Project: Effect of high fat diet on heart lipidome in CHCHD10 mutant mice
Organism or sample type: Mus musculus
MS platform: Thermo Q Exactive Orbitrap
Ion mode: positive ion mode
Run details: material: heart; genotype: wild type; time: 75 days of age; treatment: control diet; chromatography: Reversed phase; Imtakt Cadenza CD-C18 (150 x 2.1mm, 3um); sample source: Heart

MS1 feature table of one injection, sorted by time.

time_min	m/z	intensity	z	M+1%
6.48	408.2866	2.4e6	1	26
6.48	540.3656	2.1e6	1	29
6.48	531.3151	1.4e6	1	21
6.48	354.3361	9.0e5	1	29
6.48	513.3349	6.7e5	1	31
6.48	1017.6569	4.3e5	-	-
6.48	756.5452	4.3e5	1	43
6.48	324.3255	4.2e5	1	30
6.48	383.2718	4.2e5	-	-
6.48	546.3559	3.2e5	-	-
6.50	336.3254	5.5e6	1	23
6.50	486.3454	5.1e6	-	-
6.50	973.6956	4.7e6	1	49
6.50	525.3080	2.5e6	-	-
6.50	995.6777	1.9e6	1	43
6.50	376.3180	1.8e6	1	22
6.50	469.3413	1.3e6	1	28
6.50	1008.6979	1.1e6	1	49
6.50	346.3326	1.1e6	1	22
6.50	440.3727	1.1e6	1	30
6.50	319.2990	1.1e6	1	21
6.50	1030.6797	1.0e6	1	59
6.50	642.4777	9.2e5	1	42
6.50	508.3260	7.6e5	-	-
6.50	972.6894	6.4e5	-	-
6.50	786.5990	5.8e5	-	-
6.50	1001.6513	5.3e5	1	62
6.50	562.3472	4.6e5	-	-
6.50	1023.6366	4.4e5	1	63
6.50	1015.7424	4.4e5	1	72
6.50	1037.7245	4.3e5	1	45
6.50	498.4142	4.0e5	-	-
6.50	746.5616	3.5e5	1	43
6.50	870.5478	3.4e5	1	58
6.50	788.6124	3.3e5	-	-
6.50	810.5990	3.1e5	1	55
6.52	966.6510	5.8e6	1	55
6.52	988.6319	2.4e6	1	54
6.52	462.2972	1.3e6	1	28
6.52	524.2717	1.1e6	-	-
6.52	468.3890	8.7e5	1	29
6.52	1010.6139	7.5e5	1	42
6.52	392.2925	6.5e5	-	-
6.52	399.3940	6.3e5	1	24
6.52	933.5914	4.2e5	1	75
6.52	965.6447	3.7e5	-	-
6.52	1004.6059	3.2e5	-	-
6.54	959.6063	2.8e6	1	55
6.54	518.2651	2.0e6	1	24
6.54	339.2889	1.2e6	1	20
6.54	981.5861	1.1e6	1	43
6.54	586.3274	5.0e5	1	42
6.54	506.3240	4.0e5	-	-
6.54	1003.5702	3.9e5	-	-
6.56	510.3547	6.1e6	1	32
6.56	959.6445	6.1e5	1	50
6.56	532.3367	6.0e5	1	36
6.56	712.5197	5.4e5	1	54
6.56	981.6297	5.0e5	1	53
6.56	1001.6958	4.9e5	-	-
6.56	702.5353	4.0e5	1	48
6.58	518.3004	3.3e6	1	26
6.58	1102.6135	1.3e6	1	56
6.58	1080.6342	1.2e6	1	66
6.58	1109.6609	8.9e5	1	55
6.58	1087.6783	8.8e5	1	52
6.58	959.6845	7.0e5	-	-
6.58	975.6773	5.5e5	1	62
6.58	1124.5950	3.8e5	-	-
6.58	787.6021	3.2e5	-	-
6.60	341.3044	2.4e6	1	32
6.60	536.3704	2.2e6	1	31
6.60	598.4515	1.0e6	1	30
6.60	639.2881	7.7e5	1	31
6.60	565.3130	5.9e5	1	41
6.60	312.3619	4.2e5	1	26
6.62	623.3160	5.6e6	1	28
6.62	645.2980	1.1e6	1	34
6.62	826.5876	5.5e5	1	37
6.62	646.3901	3.3e5	1	45
6.64	668.4934	6.0e5	1	45
6.66	695.3578	7.7e5	-	-
6.66	424.3628	6.1e5	1	26
6.66	768.3735	3.7e5	1	39
6.66	792.4102	3.6e5	1	51
6.66	619.3144	3.2e5	1	33
6.68	738.4247	5.7e6	1	48
6.68	675.2603	5.4e6	1	38
6.68	659.2861	4.8e6	1	40
6.68	697.3604	3.6e6	1	41
6.68	724.4091	3.1e6	1	43
6.68	526.3134	2.8e6	1	25
6.68	681.3420	2.2e6	-	-
6.68	700.3129	1.4e6	1	39
6.68	696.3802	1.2e6	-	-
6.68	710.3933	1.1e6	1	44
6.68	597.3328	1.0e6	1	27
6.68	548.2947	5.9e5	1	20
6.68	658.5090	4.9e5	1	31
6.68	1061.5630	4.6e5	1	60
6.68	581.2410	4.5e5	-	-
6.68	680.3468	3.9e5	-	-
6.70	374.3024	1.7e6	1	24
6.70	335.2939	1.6e6	1	26
6.70	397.3784	7.3e5	1	26
6.70	390.2760	5.6e5	-	-
6.70	453.4410	4.2e5	1	25
6.72	782.5620	7.8e5	1	39
6.72	554.4258	5.9e5	1	26
6.74	358.3674	3.7e6	1	23
6.74	425.2657	1.9e6	1	30
6.74	528.3416	8.0e5	1	27
6.74	403.2838	7.8e5	1	30
6.74	420.3103	7.1e5	1	26
6.76	623.3483	4.9e6	1	33
6.76	441.2398	1.9e6	1	30
6.76	645.3302	1.4e6	1	32
6.76	504.3420	9.8e5	1	28
6.76	624.4677	6.2e5	1	32
6.76	614.4831	5.9e5	1	31
6.76	548.3120	4.5e5	1	35
6.77	532.3369	2.0e6	1	29
6.77	504.4044	1.8e6	1	33
6.77	324.2894	1.4e6	1	22
6.77	556.4579	7.1e5	1	35
6.77	506.3243	5.6e5	1	28
6.77	667.3122	3.5e5	1	38
6.79	574.3863	8.4e5	1	40
6.82	738.5356	9.4e5	1	45
6.82	581.3593	3.6e5	1	34
6.87	536.3709	2.4e6	1	31
6.87	580.4417	4.3e5	1	32
6.87	558.3529	3.1e5	1	39
6.89	460.2795	5.5e6	1	22
6.89	430.3895	2.8e6	1	30
6.89	570.4740	2.7e6	1	37
6.89	482.2617	1.6e6	1	26
6.89	513.3187	1.5e6	1	33
6.89	495.3082	1.4e6	1	27
6.89	535.3002	1.3e6	1	29
6.89	341.3048	1.1e6	1	26
6.89	875.5879	1.1e6	1	47
6.89	650.4389	9.3e5	1	35
6.89	530.3584	7.5e5	1	37
6.89	897.5697	7.1e5	1	54
6.89	476.2542	7.1e5	1	25
6.89	477.2972	6.3e5	1	22
6.89	919.5520	3.5e5	1	53
6.89	557.2825	3.4e5	1	28
6.91	694.5100	1.2e6	1	44
6.91	498.2358	3.0e5	-	-
6.95	370.3679	4.0e5	1	24
6.99	649.3642	6.8e5	1	39
6.99	314.3415	3.7e5	1	22
6.99	513.3359	3.4e5	1	28
7.01	650.4832	1.3e6	1	37
7.01	526.4312	9.0e5	1	22
7.01	535.3179	5.3e5	1	29
7.01	440.3732	3.3e5	-	-
7.03	468.3080	1.6e6	1	24
7.03	494.3604	5.1e5	1	31
7.03	927.6193	4.0e5	1	49
7.03	502.2690	3.9e5	1	30
7.03	490.2900	3.6e5	1	22
7.05	486.2952	3.7e6	1	28
7.05	508.2773	1.3e6	1	31
7.05	584.4905	3.9e5	1	44
7.07	420.3316	6.5e5	1	25
7.09	374.3029	3.1e5	-	-
7.15	284.3309	5.8e6	1	20
7.15	546.3529	2.7e6	1	30
7.15	606.4573	1.0e6	1	32
7.15	482.4056	7.0e5	1	30
7.15	562.3268	6.7e5	1	29
7.15	338.3415	3.1e5	1	28
7.17	960.6828	3.4e5	1	57
7.19	511.3179	1.7e6	1	26
7.19	489.3357	9.9e5	1	28
7.19	359.2725	7.4e5	1	21
7.19	527.2915	4.6e5	1	25
7.24	550.3869	3.0e6	1	33
7.24	270.3154	1.2e6	1	18
7.26	494.3608	5.1e5	1	29
7.28	916.6569	9.5e5	1	50
7.30	480.4048	5.9e6	1	31
7.30	472.3995	2.0e6	1	30
7.30	327.3005	7.9e5	1	21
7.30	562.4318	5.9e5	1	31
7.30	438.3784	4.9e5	-	-
7.30	587.3491	3.8e5	1	34
7.30	377.2662	3.1e5	1	20
7.36	498.4147	1.4e6	-	-
7.36	354.3364	5.2e5	-	-
7.36	802.5877	5.0e5	-	-
7.38	537.3331	1.1e6	1	34
7.38	515.3518	7.9e5	-	-
7.38	385.2879	6.5e5	1	24
7.38	553.3067	3.3e5	-	-
7.40	872.6291	2.6e6	1	51
7.40	622.4077	8.5e5	-	-
